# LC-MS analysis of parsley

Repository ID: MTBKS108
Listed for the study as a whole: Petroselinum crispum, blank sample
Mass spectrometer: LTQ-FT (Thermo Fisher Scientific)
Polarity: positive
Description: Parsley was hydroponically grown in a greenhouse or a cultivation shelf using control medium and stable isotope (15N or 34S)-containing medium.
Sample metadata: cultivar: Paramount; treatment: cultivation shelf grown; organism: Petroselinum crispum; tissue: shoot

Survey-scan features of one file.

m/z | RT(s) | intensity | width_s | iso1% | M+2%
691.105 | 3220 | 4.2e4 | 28 | - | -
797.193 | 3222 | 5.5e4 | 16 | 37 | -
815.240 | 3222 | 4.3e4 | 18 | 40 | -
655.166 | 3224 | 1.3e5 | 16 | 31 | 7
619.276 | 3226 | 6.3e4 | 18 | 37 | -
614.293 | 3228 | 4.0e4 | 18 | - | -
614.327 | 3230 | 6.0e4 | 16 | - | -
861.154 | 3230 | 5.4e4 | 16 | 45 | 21
807.264 | 3232 | 4.7e4 | 14 | 23 | -
552.909 | 3232 | 4.0e4 | 10 | - | -
271.060 | 3232 | 3.9e4 | 14 | 16 | -
614.337 | 3234 | 5.8e4 | 10 | - | -
691.129 | 3234 | 4.7e4 | 10 | - | -
763.209 | 3236 | 3.9e4 | 14 | 37 | -
635.197 | 3238 | 7.9e4 | 12 | 24 | -
614.312 | 3240 | 4.9e4 | 18 | - | -
995.376 | 3242 | 7.7e4 | 14 | 55 | 16
552.883 | 3242 | 3.9e4 | 20 | - | -
691.100 | 3246 | 4.1e4 | 14 | - | -
552.891 | 3248 | 4.9e4 | 14 | - | -
509.202 | 3257 | 9.2e4 | 19 | 27 | -
552.880 | 3259 | 3.8e4 | 13 | - | -
309.097 | 3263 | 6.2e4 | 23 | 21 | -
614.324 | 3263 | 4.1e4 | 16 | - | -
1023.335 | 3265 | 1.1e5 | 15 | 43 | 13
490.171 | 3265 | 5.5e4 | 19 | 35 | -
1027.309 | 3265 | 5.1e4 | 15 | 49 | 25
552.911 | 3272 | 4.8e4 | 12 | - | -
685.176 | 3272 | 4.4e4 | 16 | 31 | -
614.352 | 3275 | 4.3e4 | 10 | - | -
675.266 | 3277 | 6.2e4 | 16 | 46 | -
614.340 | 3282 | 5.0e4 | 20 | - | -
552.907 | 3282 | 4.4e4 | 10 | - | -
581.259 | 3284 | 5.5e4 | 15 | 41 | -
456.280 | 3284 | 5.3e4 | 19 | 20 | -
691.130 | 3284 | 4.1e4 | 16 | - | -
614.351 | 3288 | 4.0e4 | 10 | - | -
563.139 | 3290 | 4.1e4 | 16 | 24 | -
533.257 | 3296 | 7.7e4 | 14 | 29 | -
549.231 | 3296 | 5.5e4 | 14 | 23 | -
733.196 | 3296 | 3.8e4 | 16 | 63 | -
614.329 | 3298 | 6.6e4 | 22 | - | -
1005.267 | 3300 | 9.8e4 | 14 | 44 | 20
379.233 | 3300 | 4.7e4 | 16 | 15 | -
1086.441 | 3300 | 4.7e4 | 12 | 51 | -
413.108 | 3302 | 8.5e4 | 8 | - | -
937.372 | 3302 | 6.3e4 | 12 | 46 | -
691.096 | 3302 | 5.8e4 | 14 | - | -
552.879 | 3302 | 5.6e4 | 14 | - | -
502.619 | 3302 | 3.9e4 | 12 | - | -
561.151 | 3304 | 1.4e5 | 27 | - | -
614.308 | 3304 | 6.5e4 | 12 | - | -
453.139 | 3306 | 1.4e5 | 24 | 25 | -
614.318 | 3306 | 6.9e4 | 18 | - | -
560.134 | 3306 | 5.2e4 | 29 | 18 | -
634.213 | 3308 | 1.3e5 | 26 | 32 | 6
789.188 | 3308 | 4.9e4 | 22 | - | -
586.105 | 3308 | 3.8e4 | 27 | 62 | -
1175.326 | 3310 | 1.4e5 | 18 | 62 | 27
413.108 | 3310 | 1.1e5 | 21 | 24 | -
1135.315 | 3310 | 7.7e4 | 25 | - | -
471.150 | 3310 | 4.6e4 | 24 | 25 | -
954.239 | 3310 | 4.1e4 | 22 | 36 | -
1117.220 | 3310 | 3.8e4 | 25 | 59 | -
582.248 | 3312 | 6.2e4 | 12 | 29 | -
614.348 | 3312 | 4.8e4 | 18 | - | -
1192.352 | 3312 | 3.8e4 | 20 | 54 | -
614.341 | 3314 | 7.2e4 | 16 | - | -
691.133 | 3314 | 6.2e4 | 18 | - | -
502.646 | 3314 | 3.9e4 | 18 | - | -
1134.312 | 3316 | 1.3e5 | 25 | - | -
597.101 | 3316 | 7.7e4 | 29 | - | -
953.236 | 3316 | 7.3e4 | 25 | - | -
581.127 | 3316 | 6.9e4 | 29 | 23 | -
576.156 | 3316 | 3.7e4 | 29 | 26 | -
831.235 | 3318 | 7.6e4 | 17 | 41 | -
655.094 | 3318 | 5.3e4 | 29 | - | -
561.160 | 3320 | 3.9e4 | 28 | 36 | -
490.171 | 3324 | 5.6e4 | 19 | - | -
839.261 | 3327 | 3.9e4 | 16 | - | -
661.287 | 3331 | 5.5e4 | 25 | 33 | -
675.266 | 3333 | 6.5e4 | 16 | 38 | -
821.250 | 3335 | 1.2e5 | 14 | 44 | 11
528.301 | 3337 | 7.2e4 | 14 | 33 | -
1203.376 | 3337 | 4.4e4 | 12 | 65 | 28
981.361 | 3339 | 4.9e4 | 14 | 42 | -
831.235 | 3345 | 7.5e4 | 14 | 32 | -
1105.284 | 3345 | 4.1e4 | 18 | - | -
435.128 | 3347 | 5.3e4 | 8 | - | -
552.925 | 3347 | 5.3e4 | 10 | - | -
691.154 | 3347 | 5.3e4 | 14 | - | -
639.169 | 3349 | 1.3e5 | 24 | 38 | -
644.147 | 3351 | 1.4e5 | 18 | 71 | -
671.107 | 3351 | 1.2e5 | 22 | 33 | -
552.918 | 3351 | 9.7e4 | 14 | - | -
1034.389 | 3351 | 6.6e4 | 13 | 68 | -
1287.287 | 3351 | 5.9e4 | 18 | - | -
502.653 | 3351 | 5.8e4 | 12 | - | -
1260.329 | 3351 | 5.1e4 | 11 | 135 | -
636.660 | 3351 | 3.8e4 | 15 | - | -
471.140 | 3353 | 8.4e4 | 24 | 25 | -
952.238 | 3353 | 8.2e4 | 17 | 122 | -
1072.329 | 3353 | 7.9e4 | 16 | - | -
1255.352 | 3353 | 4.4e4 | 16 | 66 | -
453.121 | 3353 | 4.2e4 | 22 | 41 | -
368.610 | 3353 | 4.1e4 | 13 | - | -
1286.279 | 3353 | 3.8e4 | 16 | - | -
614.329 | 3355 | 1.2e5 | 14 | - | -
923.284 | 3355 | 1.1e5 | 16 | 54 | -
691.119 | 3355 | 1.0e5 | 21 | - | -
552.901 | 3355 | 9.7e4 | 20 | - | -
636.161 | 3355 | 5.6e4 | 18 | 76 | -
1271.326 | 3355 | 5.2e4 | 18 | 57 | -
494.166 | 3357 | 1.0e5 | 20 | 26 | -
789.842 | 3357 | 7.3e4 | 18 | - | -
1089.326 | 3357 | 6.5e4 | 16 | 71 | -
577.175 | 3357 | 6.4e4 | 6 | - | -
502.637 | 3357 | 5.8e4 | 18 | - | -
761.230 | 3357 | 3.9e4 | 14 | - | -
436.124 | 3357 | 3.9e4 | 8 | - | -
887.262 | 3357 | 3.9e4 | 16 | - | -
584.264 | 3357 | 3.7e4 | 16 | - | -
271.081 | 3359 | 9.6e4 | 20 | - | -
502.611 | 3359 | 5.9e4 | 18 | - | -
1106.353 | 3359 | 4.9e4 | 14 | 54 | -
552.891 | 3361 | 1.3e5 | 12 | - | -
502.631 | 3361 | 8.7e4 | 8 | - | -
923.217 | 3361 | 6.4e4 | 12 | 92 | -
662.246 | 3361 | 5.8e4 | 24 | - | -
925.277 | 3361 | 4.4e4 | 19 | - | -
1037.387 | 3361 | 4.4e4 | 10 | - | -
473.153 | 3361 | 3.8e4 | 20 | - | -
615.126 | 3363 | 7.6e4 | 14 | 66 | -
620.195 | 3363 | 6.9e4 | 20 | - | -
1231.809 | 3363 | 5.5e4 | 12 | - | -
1463.412 | 3363 | 4.3e4 | 8 | - | -
617.152 | 3363 | 4.3e4 | 22 | - | -
829.220 | 3363 | 4.2e4 | 9 | - | -
649.214 | 3365 | 1.0e5 | 16 | 41 | -
789.857 | 3365 | 9.5e4 | 8 | - | -
847.193 | 3365 | 5.5e4 | 12 | 58 | -
894.194 | 3365 | 4.5e4 | 12 | 119 | -
1405.369 | 3367 | 8.7e4 | 12 | 57 | -
413.101 | 3367 | 7.4e4 | 8 | - | -
394.920 | 3367 | 7.2e4 | 19 | - | -
559.450 | 3367 | 6.4e4 | 50 | - | -
1348.917 | 3367 | 5.9e4 | 19 | - | -
562.513 | 3367 | 4.8e4 | 52 | - | -
480.813 | 3367 | 3.8e4 | 52 | - | -
1241.322 | 3369 | 1.4e5 | 10 | 51 | -
847.069 | 3369 | 8.8e4 | 50 | - | -
395.083 | 3369 | 5.7e4 | 10 | - | -
841.125 | 3369 | 5.2e4 | 44 | - | -
683.182 | 3369 | 5.2e4 | 10 | - | -
1173.264 | 3369 | 4.2e4 | 8 | 134 | -
1174.770 | 3369 | 4.0e4 | 8 | - | -
502.650 | 3371 | 1.1e5 | 26 | - | -
789.878 | 3371 | 1.1e5 | 12 | - | -
613.692 | 3371 | 8.3e4 | 52 | - | -
519.587 | 3371 | 7.2e4 | 50 | 55 | -
1343.877 | 3371 | 6.5e4 | 30 | - | -
450.506 | 3371 | 6.0e4 | 48 | - | -
789.131 | 3371 | 5.1e4 | 29 | - | -
559.885 | 3371 | 4.0e4 | 48 | - | -
957.123 | 3371 | 3.9e4 | 50 | - | -
561.196 | 3373 | 1.4e5 | 48 | - | -
677.023 | 3373 | 1.2e5 | 52 | - | -
971.247 | 3373 | 1.0e5 | 32 | 56 | -
490.171 | 3373 | 7.8e4 | 25 | - | -
397.101 | 3373 | 7.4e4 | 8 | - | -
368.607 | 3373 | 7.2e4 | 10 | - | -
1353.999 | 3373 | 6.6e4 | 32 | - | -
559.117 | 3373 | 5.7e4 | 39 | 54 | -
562.152 | 3373 | 5.1e4 | 18 | 57 | -
479.154 | 3373 | 4.8e4 | 10 | - | -
1129.408 | 3373 | 4.6e4 | 44 | - | -
415.111 | 3373 | 3.9e4 | 16 | - | -
747.088 | 3375 | 1.2e5 | 52 | - | -
612.647 | 3375 | 1.2e5 | 48 | - | -
377.087 | 3375 | 1.1e5 | 17 | - | -
643.150 | 3375 | 8.8e4 | 14 | - | -
1048.310 | 3375 | 7.1e4 | 24 | 51 | -
703.188 | 3375 | 6.1e4 | 20 | - | -
671.963 | 3375 | 5.9e4 | 54 | - | -
564.721 | 3375 | 5.2e4 | 54 | - | -
1117.343 | 3375 | 4.7e4 | 32 | 83 | -
867.235 | 3375 | 3.7e4 | 25 | - | -
1120.611 | 3377 | 1.4e5 | 41 | - | -
1124.114 | 3377 | 1.2e5 | 44 | - | -
675.751 | 3377 | 1.2e5 | 52 | - | -
1127.638 | 3377 | 1.1e5 | 50 | - | -
789.856 | 3377 | 1.1e5 | 22 | - | -
1122.359 | 3377 | 1.1e5 | 41 | - | -
394.935 | 3377 | 9.6e4 | 24 | - | -
607.129 | 3377 | 8.3e4 | 14 | 34 | -
846.072 | 3377 | 8.3e4 | 50 | - | -
578.177 | 3377 | 8.1e4 | 34 | - | -
839.163 | 3377 | 8.0e4 | 50 | - | -
542.138 | 3377 | 6.1e4 | 28 | - | -
368.612 | 3377 | 5.1e4 | 37 | - | -
